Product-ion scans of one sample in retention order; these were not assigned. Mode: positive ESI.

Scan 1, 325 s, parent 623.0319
331.954 : 1287, 393.969 : 2230, 413.976 : 1694
415.972 : 1547, 455.987 : 2170, 475.992 : 2256
477.988 : 3970, 540.005 : 9999, 558.016 : 3166
623.032 : 9017

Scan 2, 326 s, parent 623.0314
331.954 : 1389, 393.971 : 2576, 413.977 : 1535
415.974 : 1457, 455.987 : 2054, 475.994 : 2300
477.989 : 4072, 540.007 : 9999, 558.018 : 3458
623.034 : 8911

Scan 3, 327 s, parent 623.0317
331.954 : 1297, 393.971 : 2525, 413.977 : 1660
415.973 : 1379, 455.988 : 2061, 475.994 : 2374
477.989 : 3978, 540.006 : 9999, 558.017 : 3400
623.033 : 8884

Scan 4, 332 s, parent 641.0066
189.018 : 2351, 207.086 : 1621, 341.127 : 1621
393.204 : 2270, 395.033 : 1649, 454.000 : 2189
455.990 : 1676, 482.207 : 1703, 572.978 : 1703
602.027 : 9999

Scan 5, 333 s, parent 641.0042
201.028 : 1471, 371.988 : 1305, 440.998 : 1066
517.973 : 1048, 540.000 : 1048, 562.021 : 1048
582.012 : 1158, 582.045 : 1286, 602.014 : 9999
641.000 : 1103

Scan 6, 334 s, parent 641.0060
125.997 : 1157, 163.117 : 1142, 251.121 : 928
324.976 : 1014, 329.995 : 928, 338.117 : 957
412.969 : 1028, 416.799 : 957, 602.021 : 9999
641.005 : 1929

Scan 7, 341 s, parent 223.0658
109.104 : 2749, 137.015 : 3347, 169.033 : 5141
182.968 : 2788, 192.005 : 4980, 207.033 : 9999
209.009 : 6733, 210.018 : 2829, 211.019 : 3305
214.065 : 2510

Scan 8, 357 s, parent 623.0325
331.954 : 1241, 393.971 : 2116, 413.976 : 1268
415.973 : 1194, 455.988 : 1762, 475.993 : 1896
477.989 : 3934, 540.007 : 9585, 558.017 : 3255
623.033 : 9999

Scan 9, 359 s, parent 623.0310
331.954 : 1309, 393.971 : 2303, 413.977 : 1498
415.971 : 1628, 455.987 : 2144, 475.993 : 2409
477.990 : 4023, 540.006 : 9999, 558.017 : 3325
623.033 : 8311

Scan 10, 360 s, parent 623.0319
393.970 : 2195, 413.976 : 1467, 415.972 : 1432
455.987 : 1845, 475.993 : 2465, 477.989 : 3690
540.006 : 9999, 541.009 : 1197, 558.016 : 3150
623.032 : 9708

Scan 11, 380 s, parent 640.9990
142.098 : 2411, 166.915 : 2688, 231.918 : 2292
268.945 : 2292, 310.987 : 2331, 352.027 : 2213
371.206 : 2213, 373.146 : 2372, 578.544 : 2292
602.024 : 9999

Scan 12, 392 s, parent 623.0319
331.954 : 1365, 393.970 : 2249, 413.975 : 1584
415.972 : 1511, 455.987 : 2237, 475.993 : 2600
477.989 : 4070, 540.006 : 9999, 558.016 : 3492
623.032 : 9306

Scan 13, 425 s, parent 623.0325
331.953 : 1300, 393.970 : 2010, 413.975 : 1650
415.972 : 1314, 455.986 : 1826, 475.993 : 2409
477.988 : 3788, 540.005 : 9999, 558.016 : 3674
623.032 : 9776

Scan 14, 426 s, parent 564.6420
193.141 : 640, 216.135 : 640, 230.140 : 676
254.140 : 528, 267.271 : 612, 335.043 : 640
378.753 : 510, 388.136 : 519, 494.131 : 510
564.646 : 9999

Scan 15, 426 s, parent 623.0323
393.972 : 2359, 413.977 : 1645, 415.972 : 1431
455.987 : 2185, 475.994 : 2466, 477.989 : 4101
540.006 : 9999, 541.008 : 1303, 558.017 : 3648
623.033 : 9640

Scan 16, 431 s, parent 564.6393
111.123 : 563, 173.992 : 507, 234.119 : 498
284.342 : 544, 288.126 : 673, 379.946 : 554
391.244 : 563, 564.647 : 9999

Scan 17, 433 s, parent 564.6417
109.109 : 612, 146.114 : 447, 164.930 : 612
251.140 : 467, 267.270 : 639, 268.258 : 453
282.280 : 412, 306.883 : 460, 310.317 : 928
564.644 : 9999

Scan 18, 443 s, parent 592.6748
161.131 : 312, 225.218 : 332, 234.835 : 283
284.340 : 298, 338.384 : 356, 380.009 : 512
589.461 : 429, 590.430 : 512, 590.637 : 283
592.674 : 9999

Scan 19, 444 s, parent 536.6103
123.122 : 954, 143.065 : 550, 213.986 : 559
226.950 : 521, 289.084 : 550, 299.303 : 598
363.167 : 521, 368.951 : 617, 534.573 : 608
536.615 : 9999

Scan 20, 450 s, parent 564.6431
267.275 : 612, 282.290 : 416, 303.109 : 323
373.241 : 313, 399.937 : 323, 518.304 : 313
543.007 : 396, 543.286 : 357, 562.632 : 387
564.642 : 9999

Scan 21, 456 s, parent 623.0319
331.953 : 1327, 393.970 : 2487, 413.976 : 1467
455.987 : 2192, 475.993 : 2282, 477.989 : 3824
540.006 : 9999, 541.005 : 1254, 558.018 : 3019
623.032 : 8888

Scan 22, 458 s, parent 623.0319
393.970 : 1945, 413.977 : 1225, 415.971 : 1449
455.985 : 2018, 475.994 : 2226, 477.989 : 3590
540.006 : 9999, 541.007 : 1074, 558.019 : 3153
623.032 : 9792

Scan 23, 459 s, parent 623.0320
331.954 : 1230, 393.970 : 2088, 413.975 : 1346
415.974 : 1449, 455.987 : 2087, 475.992 : 2362
477.989 : 3971, 540.007 : 9999, 558.018 : 3203
623.032 : 9216

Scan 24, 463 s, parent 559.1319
223.066 : 1266, 225.040 : 1571, 227.042 : 965
286.006 : 724, 287.010 : 719, 301.212 : 670
302.059 : 1246, 356.068 : 877, 357.065 : 1300
559.132 : 9999

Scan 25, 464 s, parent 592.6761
137.101 : 110, 149.062 : 116, 173.014 : 106
284.331 : 351, 285.331 : 103, 311.289 : 157
312.319 : 161, 340.365 : 324, 590.652 : 327
592.673 : 9999

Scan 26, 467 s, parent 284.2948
102.097 : 1229, 107.092 : 908, 123.099 : 579
149.088 : 610, 172.176 : 563, 184.206 : 633
239.136 : 610, 243.157 : 1009, 282.280 : 806
284.294 : 9999

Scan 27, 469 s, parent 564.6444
123.120 : 139, 181.080 : 188, 251.099 : 127
267.268 : 227, 282.285 : 133, 298.345 : 308
310.312 : 163, 312.360 : 380, 340.405 : 161
564.642 : 9999

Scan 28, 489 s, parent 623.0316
331.954 : 1254, 393.970 : 2493, 413.976 : 1528
415.972 : 1554, 455.987 : 2091, 475.994 : 2187
477.989 : 3973, 540.006 : 9999, 558.016 : 3285
623.032 : 9718

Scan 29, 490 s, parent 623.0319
331.954 : 1176, 393.970 : 2312, 413.976 : 1513
415.973 : 1486, 455.987 : 1879, 475.995 : 2299
477.990 : 4186, 540.006 : 9999, 558.015 : 3527
623.033 : 8635

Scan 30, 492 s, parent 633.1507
223.066 : 1435, 224.067 : 1026, 225.048 : 1390
285.012 : 963, 299.063 : 923, 300.062 : 1078
301.061 : 1034, 355.070 : 1194, 357.070 : 2629
633.150 : 9999

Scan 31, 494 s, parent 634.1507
184.891 : 1069, 225.051 : 1970, 226.044 : 1159
285.004 : 1052, 287.006 : 1159, 301.058 : 1185
358.076 : 1265, 361.022 : 1372, 362.035 : 1844
634.150 : 9999

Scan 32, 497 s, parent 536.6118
115.081 : 209, 137.130 : 164, 184.890 : 185
242.857 : 232, 254.244 : 176, 274.921 : 157
282.281 : 1149, 283.290 : 244, 284.325 : 326
536.611 : 9999

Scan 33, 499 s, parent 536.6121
151.084 : 180, 184.885 : 205, 256.267 : 171
281.299 : 223, 282.284 : 766, 283.283 : 252
284.333 : 685, 299.314 : 272, 324.818 : 198
536.613 : 9999

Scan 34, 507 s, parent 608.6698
267.268 : 1072, 296.328 : 2163, 297.334 : 1484
323.331 : 1173, 352.395 : 1815, 353.395 : 1750
443.304 : 807, 590.660 : 1228, 606.680 : 3208
608.670 : 9999

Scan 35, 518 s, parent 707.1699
223.065 : 1279, 299.062 : 1481, 300.065 : 1043
355.070 : 1655, 356.071 : 1008, 357.069 : 2215
359.027 : 963, 360.030 : 980, 361.028 : 965
707.170 : 9999

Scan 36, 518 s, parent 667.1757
167.057 : 3479, 225.045 : 4028, 239.098 : 3535
283.264 : 3430, 299.061 : 1955, 311.292 : 4038
341.020 : 2131, 359.028 : 9999, 360.029 : 2898
622.028 : 2680

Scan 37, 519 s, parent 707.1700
225.047 : 1146, 285.010 : 1026, 299.063 : 3239
301.058 : 1080, 355.072 : 1343, 356.070 : 1603
357.069 : 2617, 360.033 : 1366, 361.023 : 1509
707.170 : 9999

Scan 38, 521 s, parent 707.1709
223.067 : 2389, 224.066 : 1507, 225.045 : 2226
299.068 : 3147, 300.072 : 2035, 303.023 : 1427
355.073 : 1983, 357.071 : 2956, 360.026 : 1731
707.169 : 9999

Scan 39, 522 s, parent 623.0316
331.953 : 1321, 393.969 : 2334, 413.977 : 1541
415.971 : 1546, 455.986 : 2036, 475.993 : 2336
477.990 : 4106, 540.006 : 9999, 558.016 : 3258
623.031 : 9547

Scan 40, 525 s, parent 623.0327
331.954 : 1238, 393.970 : 2374, 413.977 : 1616
415.972 : 1343, 455.986 : 2063, 475.992 : 2370
477.989 : 4196, 540.006 : 9999, 558.016 : 3219
623.032 : 8604

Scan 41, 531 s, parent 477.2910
147.119 : 833, 151.106 : 325, 253.044 : 9999
253.244 : 330, 254.045 : 1382, 255.049 : 499
271.058 : 1047, 309.103 : 4563, 310.116 : 348
365.166 : 1711

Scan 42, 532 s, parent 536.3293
253.043 : 9741, 271.049 : 1060, 282.278 : 4938
283.279 : 997, 300.328 : 1254, 309.105 : 9999
310.110 : 1485, 327.111 : 1249, 365.167 : 7250
366.171 : 1611

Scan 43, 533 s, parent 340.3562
102.097 : 904, 135.120 : 1070, 142.131 : 595
182.163 : 610, 200.205 : 723, 236.234 : 550
284.295 : 512, 303.311 : 776, 321.306 : 512
340.355 : 9999

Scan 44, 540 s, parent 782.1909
223.063 : 1218, 285.010 : 962, 299.061 : 2046
300.063 : 1008, 301.060 : 974, 355.070 : 1652
356.073 : 1639, 357.068 : 2400, 361.028 : 1058
782.191 : 9999

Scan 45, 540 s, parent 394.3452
134.098 : 931, 203.144 : 620, 283.136 : 611
319.154 : 593, 322.222 : 712, 322.246 : 702
323.253 : 1222, 324.265 : 693, 360.029 : 611
394.348 : 9999

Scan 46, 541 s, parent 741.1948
167.057 : 6298, 225.045 : 2568, 239.096 : 3073
299.061 : 9999, 300.063 : 2531, 301.061 : 1691
344.977 : 1994, 359.027 : 4704, 360.031 : 1534
415.035 : 1573

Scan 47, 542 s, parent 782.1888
223.064 : 1190, 299.065 : 1790, 301.061 : 1894
355.067 : 1851, 356.071 : 1413, 357.064 : 2509
358.067 : 1419, 360.029 : 1019, 361.030 : 864
782.188 : 9999

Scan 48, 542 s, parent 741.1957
167.057 : 4755, 225.045 : 2983, 239.095 : 3894
281.050 : 1130, 299.063 : 9999, 300.067 : 2154
344.976 : 1985, 359.027 : 4753, 360.026 : 1678
415.037 : 2524

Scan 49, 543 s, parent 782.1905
285.010 : 969, 299.065 : 1673, 301.062 : 2190
355.071 : 2120, 356.073 : 1322, 357.065 : 2058
358.069 : 1139, 359.025 : 956, 361.027 : 2090
782.189 : 9999

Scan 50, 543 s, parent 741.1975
149.044 : 1992, 167.062 : 4282, 225.042 : 1750
239.096 : 2507, 299.062 : 9999, 300.064 : 1863
344.977 : 2355, 359.034 : 3886, 360.030 : 3049
415.044 : 1218

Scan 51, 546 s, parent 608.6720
296.329 : 2002, 298.317 : 540, 310.315 : 860
315.162 : 540, 352.395 : 2267, 356.383 : 657
591.672 : 651, 606.659 : 2556, 606.691 : 3010
608.667 : 9999

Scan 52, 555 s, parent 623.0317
331.953 : 1239, 393.969 : 2591, 413.975 : 1584
415.971 : 1507, 455.987 : 2179, 475.992 : 2683
477.988 : 4396, 540.005 : 9999, 558.016 : 3290
623.032 : 9158

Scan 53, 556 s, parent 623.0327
331.954 : 1635, 393.969 : 2785, 413.975 : 1641
415.970 : 1479, 455.988 : 2320, 475.993 : 2239
477.988 : 4176, 540.005 : 9999, 558.016 : 4077
623.032 : 8881

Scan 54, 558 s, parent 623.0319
331.952 : 1390, 393.970 : 2394, 413.975 : 1402
415.970 : 1564, 455.987 : 1977, 475.993 : 2398
477.989 : 3476, 540.005 : 9999, 558.016 : 3595
623.032 : 9177

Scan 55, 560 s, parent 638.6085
283.263 : 9999, 284.266 : 3408, 311.293 : 7646
312.296 : 3840, 324.354 : 1283, 327.330 : 2125
356.383 : 3818, 357.396 : 1088, 635.684 : 1109
636.695 : 1478

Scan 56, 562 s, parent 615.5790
184.041 : 240, 235.131 : 222, 283.259 : 236
284.819 : 258, 307.217 : 247, 310.313 : 300
311.298 : 222, 483.363 : 275, 614.044 : 265
615.579 : 9999

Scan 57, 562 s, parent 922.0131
337.136 : 529, 341.927 : 503, 344.979 : 590
356.047 : 746, 356.074 : 572, 542.940 : 616
694.313 : 512, 781.514 : 529, 920.187 : 564
922.017 : 9999

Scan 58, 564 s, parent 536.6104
281.291 : 860, 282.280 : 5805, 283.294 : 439
284.330 : 380, 299.303 : 442, 300.324 : 806
336.811 : 726, 354.812 : 395, 408.788 : 284
536.609 : 9999

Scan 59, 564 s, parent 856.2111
167.057 : 1596, 223.066 : 2241, 299.064 : 3468
355.068 : 4578, 356.071 : 3559, 357.067 : 6072
358.068 : 2073, 360.028 : 1663, 361.028 : 1946
856.209 : 9999

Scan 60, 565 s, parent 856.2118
223.064 : 2398, 285.013 : 1733, 299.061 : 3007
301.064 : 2717, 355.068 : 3786, 356.068 : 2922
357.067 : 5085, 359.027 : 2307, 361.024 : 2775
856.208 : 9999

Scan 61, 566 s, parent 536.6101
281.297 : 699, 282.278 : 7983, 283.281 : 742
284.335 : 495, 299.309 : 538, 300.323 : 1227
336.806 : 422, 363.783 : 319, 381.801 : 374
536.608 : 9999

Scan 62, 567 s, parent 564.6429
267.267 : 152, 281.295 : 215, 282.281 : 676
283.282 : 130, 284.330 : 169, 299.303 : 128
310.310 : 741, 311.315 : 211, 562.625 : 139
564.642 : 9999

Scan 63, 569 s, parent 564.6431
267.271 : 294, 281.289 : 115, 282.278 : 906
283.287 : 105, 284.328 : 105, 310.312 : 635
311.311 : 155, 312.359 : 106, 327.335 : 165
564.643 : 9999

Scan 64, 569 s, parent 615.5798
149.029 : 60, 165.161 : 70, 193.123 : 71
242.206 : 65, 277.115 : 67, 283.266 : 135
288.117 : 82, 309.341 : 79, 394.012 : 74
615.578 : 9999

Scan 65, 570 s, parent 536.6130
281.296 : 776, 282.280 : 5273, 283.283 : 1186
299.308 : 800, 300.324 : 2293, 318.794 : 485
363.791 : 506, 381.799 : 442, 426.800 : 494
536.611 : 9999

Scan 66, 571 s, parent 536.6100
282.278 : 4526, 283.284 : 1467, 284.338 : 601
299.301 : 721, 300.326 : 1616, 318.797 : 444
336.803 : 955, 363.793 : 501, 381.807 : 648
536.610 : 9999

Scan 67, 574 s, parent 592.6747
309.325 : 817, 310.310 : 4692, 311.313 : 852
312.318 : 101, 327.335 : 873, 328.338 : 268
340.396 : 110, 356.391 : 122, 590.661 : 309
592.673 : 9999

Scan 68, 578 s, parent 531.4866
107.088 : 410, 166.027 : 604, 169.092 : 417
203.042 : 477, 225.808 : 492, 289.178 : 403
330.047 : 395, 380.811 : 432, 463.035 : 410
531.481 : 9999

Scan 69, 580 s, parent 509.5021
226.221 : 4243, 253.265 : 2359, 254.248 : 9799
255.249 : 2585, 281.297 : 2251, 282.278 : 9999
283.279 : 2323, 284.293 : 745, 299.299 : 807
310.311 : 1759

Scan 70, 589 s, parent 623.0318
331.953 : 1316, 393.971 : 2432, 413.978 : 1226
415.973 : 1569, 455.987 : 2267, 475.993 : 2619
477.989 : 3947, 540.005 : 9999, 558.016 : 3205
623.031 : 8795

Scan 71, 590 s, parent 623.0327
331.955 : 1389, 393.969 : 1917, 413.977 : 1627
415.971 : 1778, 455.987 : 2256, 475.995 : 2294
477.988 : 3830, 540.006 : 9999, 558.017 : 3588
623.032 : 8342

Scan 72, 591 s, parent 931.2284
223.063 : 1932, 225.041 : 1641, 299.074 : 1554
355.070 : 2659, 356.067 : 1595, 357.069 : 3794
360.024 : 1838, 361.026 : 2211, 929.230 : 9999
931.231 : 8871

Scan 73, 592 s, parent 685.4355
123.048 : 679, 123.123 : 614, 174.047 : 688
185.059 : 586, 303.188 : 614, 309.130 : 567
382.088 : 567, 382.394 : 539, 618.972 : 549
685.436 : 9999

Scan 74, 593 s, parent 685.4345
134.992 : 489, 184.073 : 607, 190.951 : 504
199.030 : 520, 226.040 : 575, 311.292 : 669
330.857 : 496, 360.029 : 591, 519.323 : 520
685.436 : 9999

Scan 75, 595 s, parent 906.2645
167.061 : 3564, 225.042 : 3498, 239.096 : 8930
240.097 : 2854, 299.061 : 7533, 301.056 : 2502
355.069 : 9999, 356.074 : 3242, 359.027 : 7065
429.085 : 7958

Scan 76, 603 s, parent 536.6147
280.264 : 1041, 281.294 : 386, 282.282 : 3315
283.277 : 618, 299.306 : 423, 300.326 : 1615
301.327 : 403, 363.795 : 476, 384.399 : 362
536.611 : 9999

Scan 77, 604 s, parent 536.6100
274.805 : 496, 280.263 : 684, 282.279 : 3498
283.284 : 1135, 285.345 : 472, 297.296 : 452
300.323 : 2445, 381.798 : 728, 426.801 : 492
536.610 : 9999

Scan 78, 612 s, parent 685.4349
685.435 : 9999

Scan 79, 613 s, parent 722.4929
439.203 : 680, 495.265 : 2531, 496.267 : 713
551.325 : 2536, 552.331 : 821, 607.392 : 2004
608.391 : 676, 663.452 : 740, 685.435 : 9999
686.437 : 568

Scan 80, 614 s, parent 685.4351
685.435 : 9999

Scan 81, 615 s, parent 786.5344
123.097 : 1537, 124.091 : 9999, 125.091 : 4238
495.260 : 3110, 496.265 : 1351, 551.329 : 3088
552.330 : 1039, 607.393 : 2968, 608.397 : 1662
663.454 : 1804

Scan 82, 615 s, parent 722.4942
439.206 : 808, 495.265 : 2727, 496.267 : 936
551.326 : 2455, 552.326 : 918, 607.392 : 1609
608.387 : 542, 663.457 : 764, 685.438 : 9999
686.440 : 782

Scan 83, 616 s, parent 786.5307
124.093 : 9999, 125.086 : 1305, 495.266 : 1205
551.328 : 2156, 552.339 : 1241, 607.391 : 2553
663.454 : 1087, 664.437 : 752, 783.174 : 661
783.755 : 978

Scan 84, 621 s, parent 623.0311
289.943 : 1430, 393.972 : 2624, 455.987 : 2165
475.990 : 2693, 477.993 : 3655, 540.004 : 9724
541.007 : 1559, 558.011 : 2386, 620.706 : 3220
623.035 : 9999

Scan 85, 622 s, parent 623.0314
269.934 : 1314, 393.966 : 2498, 413.976 : 1678
415.972 : 1885, 475.993 : 2296, 477.987 : 3169
540.009 : 9999, 558.012 : 2224, 620.699 : 2799
623.031 : 9504

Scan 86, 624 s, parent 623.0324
393.968 : 3062, 413.978 : 1635, 415.974 : 1611
455.990 : 3860, 475.993 : 3261, 477.988 : 3976
540.009 : 9407, 558.016 : 3203, 620.709 : 2871
623.034 : 9999

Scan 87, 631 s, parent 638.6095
109.102 : 1205, 254.286 : 690, 283.262 : 9999
284.261 : 2531, 311.295 : 8114, 312.301 : 2411
356.343 : 1118, 356.391 : 1537, 636.700 : 1799
638.607 : 1642

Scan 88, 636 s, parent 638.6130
283.263 : 9452, 284.258 : 1308, 309.330 : 494
310.315 : 807, 311.293 : 9999, 312.299 : 2783
356.381 : 2013, 357.385 : 1105, 636.692 : 668
638.620 : 1127

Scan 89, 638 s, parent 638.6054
283.262 : 9999, 284.268 : 1889, 285.284 : 749
311.293 : 9779, 312.296 : 2563, 340.405 : 727
356.388 : 2470, 501.318 : 612, 636.571 : 658
636.696 : 1316

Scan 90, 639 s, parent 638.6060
283.265 : 6161, 284.264 : 2298, 310.307 : 608
311.293 : 9999, 312.298 : 1500, 356.385 : 1857
580.320 : 600, 636.642 : 616, 636.697 : 837
638.612 : 2385

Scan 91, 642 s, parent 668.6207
283.224 : 824, 283.263 : 7377, 284.268 : 1212
292.307 : 578, 311.293 : 9999, 312.298 : 3320
317.140 : 610, 378.195 : 563, 555.481 : 586
629.366 : 618

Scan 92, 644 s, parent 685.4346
115.080 : 481, 149.047 : 585, 167.057 : 585
190.017 : 402, 223.060 : 402, 240.103 : 506
277.138 : 457, 300.281 : 396, 431.089 : 664
685.433 : 9999

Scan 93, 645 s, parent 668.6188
131.098 : 718, 225.038 : 847, 245.083 : 621
283.264 : 4680, 284.270 : 1937, 299.061 : 774
311.294 : 9999, 312.298 : 3283, 622.023 : 1194
668.622 : 1307

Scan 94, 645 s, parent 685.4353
149.020 : 417, 167.054 : 379, 169.056 : 430
191.070 : 392, 201.046 : 392, 311.290 : 437
359.032 : 456, 421.190 : 392, 585.327 : 424
685.435 : 9999

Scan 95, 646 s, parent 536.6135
281.299 : 1004, 282.279 : 6269, 283.277 : 841
284.334 : 606, 299.299 : 552, 300.327 : 2531
356.379 : 398, 384.421 : 452, 385.413 : 375
536.612 : 9999

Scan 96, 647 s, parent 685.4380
101.074 : 389, 137.059 : 418, 166.133 : 389
190.979 : 371, 239.108 : 389, 283.255 : 637
311.293 : 790, 551.361 : 442, 683.632 : 790
685.433 : 9999

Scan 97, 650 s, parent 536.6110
115.975 : 371, 281.297 : 476, 282.279 : 3376
299.312 : 371, 300.324 : 4550, 301.333 : 674
338.376 : 438, 384.422 : 421, 453.780 : 371
536.611 : 9999

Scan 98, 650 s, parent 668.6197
158.968 : 724, 181.111 : 606, 197.078 : 597
226.044 : 778, 283.262 : 9403, 284.265 : 2044
311.294 : 9999, 312.298 : 1765, 600.050 : 606
668.620 : 1421

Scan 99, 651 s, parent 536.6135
281.296 : 602, 282.278 : 3967, 283.283 : 1037
284.327 : 382, 299.305 : 850, 300.322 : 3139
301.325 : 742, 338.367 : 672, 384.420 : 957
536.614 : 9999

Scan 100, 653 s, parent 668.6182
247.242 : 566, 283.262 : 9999, 284.252 : 925
284.267 : 1087, 285.271 : 862, 292.283 : 683
311.294 : 7904, 312.293 : 1914, 313.285 : 620
663.364 : 683

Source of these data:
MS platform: maXis
Run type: pooled QC
Title: Trachymyrmex septentrionalis fungus garden - time-course colonization with JKS1884
Keywords: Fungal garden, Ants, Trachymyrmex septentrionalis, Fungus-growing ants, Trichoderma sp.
